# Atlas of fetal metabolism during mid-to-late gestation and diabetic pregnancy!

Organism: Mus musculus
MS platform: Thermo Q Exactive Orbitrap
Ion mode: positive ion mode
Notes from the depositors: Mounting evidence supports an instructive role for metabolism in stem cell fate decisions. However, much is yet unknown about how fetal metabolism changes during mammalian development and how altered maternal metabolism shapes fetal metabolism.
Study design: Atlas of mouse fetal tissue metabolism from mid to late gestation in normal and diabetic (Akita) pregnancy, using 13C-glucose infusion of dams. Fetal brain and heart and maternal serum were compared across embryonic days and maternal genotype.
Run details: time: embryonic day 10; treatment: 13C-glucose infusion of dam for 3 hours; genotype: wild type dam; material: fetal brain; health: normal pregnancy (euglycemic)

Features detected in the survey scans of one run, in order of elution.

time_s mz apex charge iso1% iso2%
646 197.1530 7.4e3 - - -
646 232.1171 7.3e3 - - -
646 111.1169 6.8e3 - - -
650 236.9976 3.9e4 - - -
650 212.0109 2.7e4 - - -
650 286.0524 1.9e4 - - -
650 354.0056 1.5e4 - - -
650 92.0708 9.3e3 - - -
650 218.1493 8.4e3 - - -
653 250.0371 3.0e4 - - -
653 103.0868 9.0e3 - - -
653 178.9857 8.4e3 - - -
653 616.1744 7.7e3 - - -
656 152.0913 1.0e4 - - -
656 219.1333 9.8e3 - - -
660 483.9900 2.8e5 1 14 7
660 505.9570 5.9e4 - - -
660 212.0736 3.3e4 - - -
660 546.9851 3.1e4 - - -
660 505.9729 2.8e4 - - -
660 340.0616 1.8e4 - - -
660 603.9342 1.7e4 - - -
660 409.1550 1.7e4 - - -
660 527.9393 1.7e4 - - -
660 625.9166 1.2e4 - - -
660 134.1172 1.1e4 - - -
660 112.0505 9.6e3 - - -
660 206.1019 9.5e3 - - -
660 284.1956 7.9e3 - - -
660 144.1379 7.6e3 - - -
660 227.1997 6.2e3 - - -
663 328.0737 9.8e4 1 13 -
663 212.1259 7.7e4 - - -
663 306.0743 7.3e4 - - -
663 133.1123 4.8e4 - - -
663 175.1436 3.4e4 - - -
663 372.0337 3.3e4 - - -
663 522.9857 2.5e4 - - -
663 213.1200 2.4e4 - - -
663 243.1366 2.0e4 - - -
663 133.1057 1.7e4 - - -
667 133.0795 9.6e4 - - -
667 212.0589 8.6e4 - - -
667 213.0939 5.1e4 - - -
667 438.1814 4.0e4 - - -
667 402.2251 3.5e4 - - -
667 263.0863 3.1e4 - - -
667 116.0564 2.4e4 - - -
667 133.1163 1.9e4 - - -
667 539.1612 1.8e4 - - -
667 298.1862 1.8e4 - - -
667 616.0794 1.4e4 - - -
667 714.8912 1.1e4 - - -
667 253.0962 1.1e4 - - -
667 410.9978 8.7e3 - - -
670 344.1835 2.3e5 1 14 -
670 155.0786 2.1e5 1 9 5
670 70.0657 3.0e4 - - -
670 177.0865 3.0e4 - - -
670 275.0366 2.9e4 - - -
670 265.1859 2.7e4 - - -
670 253.0548 2.4e4 - - -
670 163.1071 2.3e4 - - -
670 373.0131 1.6e4 - - -
670 195.0585 1.6e4 - - -
670 371.2271 1.2e4 - - -
670 253.0423 1.0e4 - - -
670 235.0509 8.4e3 - - -
673 133.1135 8.7e4 - - -
673 133.0917 6.4e4 - - -
673 133.0814 6.1e4 - - -
673 424.1002 4.7e4 - - -
673 212.0119 4.3e4 - - -
673 133.1369 4.2e4 - - -
673 177.0605 4.1e4 - - -
673 714.7241 2.4e4 - - -
673 133.0873 1.9e4 - - -
673 196.0926 1.8e4 - - -
673 171.0526 1.5e4 - - -
673 116.0375 1.4e4 - - -
673 116.0663 1.2e4 - - -
673 297.0187 9.0e3 - - -
673 385.1446 8.9e3 - - -
673 400.1457 6.9e3 - - -
677 466.1108 7.9e4 1 32 20
677 469.1209 3.5e4 - - -
677 116.0838 2.3e4 - - -
677 488.0928 2.2e4 - - -
677 133.0757 1.3e4 - - -
677 275.0242 7.9e3 - - -
677 231.1429 6.1e3 - - -
681 100.1123 2.2e5 1 6 -
681 70.0657 2.2e4 - - -
681 200.1832 8.0e3 - - -
684 354.0344 1.7e4 - - -
684 714.5571 1.0e4 - - -
684 129.1272 6.9e3 - - -
684 197.0079 6.3e3 - - -
688 369.2482 9.7e4 1 18 -
688 240.9242 2.5e4 - - -
